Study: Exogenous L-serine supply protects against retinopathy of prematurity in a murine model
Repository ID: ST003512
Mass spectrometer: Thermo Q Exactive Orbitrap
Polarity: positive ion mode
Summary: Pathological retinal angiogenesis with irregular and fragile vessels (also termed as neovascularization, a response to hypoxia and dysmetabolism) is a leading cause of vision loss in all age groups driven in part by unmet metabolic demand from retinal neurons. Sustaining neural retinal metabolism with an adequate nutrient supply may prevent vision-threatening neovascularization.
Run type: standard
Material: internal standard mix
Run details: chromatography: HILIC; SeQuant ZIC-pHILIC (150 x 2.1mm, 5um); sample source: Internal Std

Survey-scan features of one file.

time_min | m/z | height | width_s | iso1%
5.94 | 179.103 | 6.8e4 | 18 | -
5.99 | 103.955 | 1.3e5 | 9 | -
6.03 | 138.034 | 1.2e5 | 18 | -
6.16 | 121.040 | 1.7e5 | 16 | 5
6.16 | 103.955 | 1.5e5 | 11 | -
6.16 | 268.103 | 1.1e5 | 28 | -
6.18 | 139.050 | 8.6e4 | 16 | -
6.20 | 189.123 | 1.7e5 | 157 | -
6.20 | 118.066 | 1.1e5 | 26 | -
6.25 | 182.190 | 1.0e5 | 20 | 14
6.36 | 349.073 | 7.1e4 | 140 | 10
6.38 | 105.954 | 6.4e4 | 27 | -
6.49 | 98.072 | 5.9e5 | 5 | -
6.49 | 101.071 | 2.6e5 | 5 | -
6.49 | 73.077 | 2.3e5 | 5 | -
6.49 | 110.071 | 2.1e5 | 5 | -
6.49 | 112.087 | 2.0e5 | 5 | -
6.49 | 140.081 | 1.7e5 | 5 | -
6.49 | 97.076 | 1.7e5 | 8 | -
6.49 | 122.071 | 1.4e5 | 5 | -
6.49 | 114.066 | 1.3e5 | 5 | -
6.49 | 137.082 | 1.1e5 | 5 | -
6.49 | 75.056 | 1.1e5 | 5 | -
6.49 | 126.066 | 9.7e4 | 5 | -
6.49 | 117.066 | 9.6e4 | 9 | -
6.49 | 111.055 | 8.1e4 | 59 | -
6.49 | 128.082 | 7.5e4 | 7 | -
6.49 | 100.051 | 7.4e4 | 5 | -
6.49 | 85.040 | 7.2e4 | 21 | -
6.49 | 87.056 | 7.1e4 | 5 | -
6.49 | 136.087 | 6.2e4 | 5 | -
6.49 | 154.097 | 6.1e4 | 5 | -
6.58 | 103.955 | 1.7e5 | 24 | -
6.63 | 136.061 | 1.5e5 | 34 | 5
6.76 | 130.159 | 7.1e6 | 19 | 9
6.81 | 130.131 | 6.1e4 | 11 | 10
6.85 | 98.072 | 4.2e5 | 7 | -
6.85 | 73.077 | 2.8e5 | 7 | -
6.85 | 101.071 | 2.6e5 | 7 | -
6.85 | 75.056 | 1.3e5 | 8 | -
6.85 | 112.087 | 1.2e5 | 8 | -
6.85 | 102.066 | 9.1e4 | 8 | -
6.85 | 140.081 | 9.0e4 | 8 | -
6.85 | 87.056 | 7.2e4 | 8 | -
7.05 | 103.955 | 1.5e5 | 25 | -
7.10 | 122.071 | 1.1e5 | 9 | -
7.10 | 137.082 | 7.9e4 | 4 | -
7.12 | 74.097 | 1.4e6 | 257 | -
7.12 | 98.072 | 4.7e5 | 4 | -
7.12 | 101.071 | 3.1e5 | 5 | -
7.12 | 73.077 | 3.1e5 | 5 | -
7.12 | 114.066 | 2.0e5 | 13 | -
7.12 | 75.056 | 1.7e5 | 7 | -
7.12 | 112.087 | 1.4e5 | 4 | -
7.12 | 97.076 | 1.4e5 | 11 | -
7.12 | 110.071 | 1.4e5 | 5 | -
7.12 | 140.081 | 1.3e5 | 5 | -
7.12 | 84.056 | 1.2e5 | 5 | -
7.12 | 102.066 | 1.0e5 | 9 | -
7.12 | 113.071 | 9.3e4 | 5 | -
7.12 | 87.056 | 9.1e4 | 5 | -
7.12 | 85.076 | 7.1e4 | 5 | -
7.12 | 128.082 | 6.7e4 | 4 | -
7.12 | 100.051 | 6.2e4 | 5 | -
7.12 | 126.066 | 6.1e4 | 5 | -
7.12 | 89.071 | 6.0e4 | 5 | -
7.19 | 150.112 | 1.4e6 | 14 | 4
7.19 | 132.102 | 1.5e5 | 27 | -
7.23 | 129.131 | 1.1e5 | 10 | -
7.23 | 176.155 | 1.0e5 | 10 | -
7.30 | 122.081 | 1.9e6 | 110 | 3
7.30 | 103.955 | 1.4e5 | 17 | -
7.30 | 140.079 | 1.1e5 | 17 | -
7.32 | 176.113 | 1.3e7 | 17 | 0
7.32 | 129.104 | 1.2e7 | 17 | -
7.32 | 111.081 | 1.4e6 | 17 | -
7.32 | 175.110 | 1.1e6 | 17 | -
7.32 | 128.101 | 9.7e5 | 17 | -
7.32 | 220.076 | 1.2e5 | 18 | -
7.32 | 114.073 | 9.3e4 | 17 | -
7.32 | 98.078 | 9.0e4 | 14 | -
7.32 | 152.107 | 7.5e4 | 17 | -
7.32 | 254.090 | 6.9e4 | 16 | -
7.34 | 158.089 | 1.4e5 | 17 | -
7.34 | 110.078 | 9.1e4 | 17 | -
7.34 | 168.089 | 8.5e4 | 16 | -
7.38 | 129.131 | 1.1e5 | 12 | -
7.40 | 129.078 | 9.0e4 | 5 | -
7.43 | 176.071 | 8.0e4 | 17 | -
7.49 | 137.080 | 8.2e4 | 13 | -
7.54 | 153.070 | 9.0e4 | 16 | -
7.56 | 190.107 | 1.9e5 | 282 | -
7.58 | 103.955 | 1.6e5 | 7 | -
7.65 | 229.049 | 4.3e5 | 70 | -
7.65 | 130.050 | 8.8e4 | 14 | -
7.67 | 136.063 | 2.7e5 | 14 | -
7.69 | 89.055 | 6.5e4 | 14 | -
7.69 | 127.072 | 6.1e4 | 14 | -
7.81 | 233.914 | 6.2e5 | 184 | 5
7.81 | 281.047 | 9.8e4 | 181 | 5
7.83 | 237.910 | 1.0e5 | 182 | 7
7.83 | 190.050 | 6.7e4 | 161 | -
7.85 | 105.953 | 6.7e4 | 32 | -
7.92 | 103.955 | 1.8e5 | 19 | -
7.99 | 112.051 | 2.6e5 | 635 | -
7.99 | 139.148 | 6.2e4 | 8 | -
8.02 | 139.089 | 7.1e4 | 10 | -
8.04 | 138.115 | 2.9e5 | 16 | -
8.04 | 183.082 | 7.4e4 | 18 | -
8.06 | 139.119 | 7.5e6 | 18 | 0
8.06 | 92.110 | 3.2e6 | 18 | 0
8.06 | 91.107 | 1.1e5 | 15 | -
8.20 | 103.955 | 1.8e5 | 34 | -
8.33 | 105.953 | 6.2e4 | 15 | -
8.36 | 188.070 | 9.4e4 | 15 | 13
8.38 | 168.089 | 3.3e5 | 14 | -
8.42 | 105.953 | 6.3e4 | 12 | -
8.49 | 139.148 | 7.8e4 | 9 | -
8.51 | 91.107 | 1.5e5 | 13 | -
8.51 | 123.092 | 8.9e4 | 37 | 8
8.54 | 139.119 | 8.5e6 | 16 | 0
8.54 | 92.110 | 5.8e6 | 15 | 0
8.54 | 138.115 | 2.4e5 | 13 | -
8.54 | 139.987 | 7.4e4 | 13 | -
8.54 | 207.017 | 6.1e4 | 12 | -
8.56 | 168.068 | 6.0e5 | 517 | -
8.56 | 74.087 | 1.1e5 | 13 | -
8.58 | 213.113 | 7.9e4 | 13 | 13
8.58 | 139.149 | 6.4e4 | 8 | -
8.60 | 105.953 | 6.1e4 | 11 | -
8.63 | 155.068 | 4.7e5 | 15 | -
8.63 | 156.106 | 9.3e4 | 7 | -
8.63 | 157.071 | 7.1e4 | 15 | -
8.65 | 103.955 | 1.2e5 | 15 | -
8.65 | 200.035 | 9.6e4 | 15 | -
8.67 | 156.071 | 1.1e7 | 15 | 0
8.67 | 138.048 | 4.1e6 | 15 | 0
8.67 | 109.063 | 1.3e6 | 15 | -
8.67 | 137.045 | 1.5e5 | 15 | -
8.67 | 91.040 | 1.5e5 | 15 | -
8.69 | 139.050 | 3.4e5 | 5 | 5
8.69 | 107.065 | 1.8e5 | 15 | -
8.72 | 156.108 | 7.4e4 | 16 | -
8.92 | 103.955 | 1.5e5 | 10 | -
9.06 | 105.954 | 6.2e4 | 24 | -
9.08 | 104.071 | 4.7e5 | 384 | -
9.13 | 103.955 | 1.8e5 | 15 | -
9.15 | 152.056 | 7.3e4 | 20 | -
9.20 | 74.097 | 2.1e6 | 6 | 4
9.20 | 73.077 | 3.4e5 | 6 | -
9.20 | 98.072 | 2.8e5 | 6 | -
9.20 | 124.087 | 2.3e5 | 80 | -
9.20 | 101.071 | 2.1e5 | 6 | -
9.20 | 112.087 | 1.0e5 | 6 | -
9.20 | 84.056 | 9.4e4 | 6 | -
9.20 | 75.056 | 8.4e4 | 6 | -
9.20 | 97.076 | 8.1e4 | 6 | -
9.20 | 110.071 | 7.4e4 | 6 | -
9.20 | 83.061 | 7.4e4 | 28 | -
9.20 | 139.123 | 7.2e4 | 174 | -
9.20 | 140.081 | 6.3e4 | 6 | -
9.20 | 114.066 | 6.1e4 | 18 | -
9.25 | 105.954 | 6.8e4 | 10 | -
9.31 | 103.955 | 1.6e5 | 8 | -
9.36 | 237.910 | 1.0e5 | 193 | -
9.41 | 233.914 | 6.3e5 | 192 | 5
9.41 | 105.954 | 6.2e4 | 11 | -
9.43 | 229.049 | 4.6e5 | 60 | -
9.55 | 118.086 | 8.9e5 | 12 | 4
9.57 | 128.953 | 8.8e4 | 53 | -
9.59 | 124.087 | 2.0e5 | 7 | -
9.59 | 105.953 | 6.3e4 | 7 | -
9.64 | 239.000 | 1.5e5 | 373 | 5
9.73 | 149.023 | 5.5e5 | 10 | 6
9.82 | 124.100 | 5.5e6 | 14 | 0
9.82 | 123.097 | 1.8e5 | 12 | -
9.82 | 76.088 | 1.1e5 | 12 | -
9.84 | 77.092 | 3.8e6 | 14 | 0
9.89 | 173.081 | 1.1e5 | 14 | -
9.92 | 192.108 | 6.6e6 | 14 | -
9.92 | 145.099 | 2.4e6 | 14 | -
9.92 | 174.084 | 1.8e6 | 12 | -
9.92 | 130.067 | 1.1e6 | 14 | -
9.92 | 127.076 | 6.3e5 | 12 | -
9.92 | 191.104 | 4.8e5 | 12 | -
9.92 | 156.074 | 4.7e5 | 10 | -
9.92 | 98.078 | 4.5e5 | 14 | -
9.92 | 101.069 | 2.5e5 | 12 | -
9.92 | 236.071 | 2.1e5 | 12 | -
9.92 | 214.089 | 1.5e5 | 12 | -
9.92 | 144.096 | 1.4e5 | 12 | -
9.92 | 124.085 | 1.2e5 | 12 | -
9.92 | 281.047 | 9.7e4 | 195 | -
9.92 | 129.091 | 6.6e4 | 14 | 15
10.19 | 268.103 | 1.1e5 | 11 | 9
10.19 | 348.069 | 7.6e4 | 10 | -
10.24 | 103.955 | 1.6e5 | 11 | -
10.24 | 105.954 | 6.0e4 | 36 | -
10.35 | 203.052 | 3.0e5 | 12 | 5
10.72 | 122.059 | 1.7e5 | 6 | -
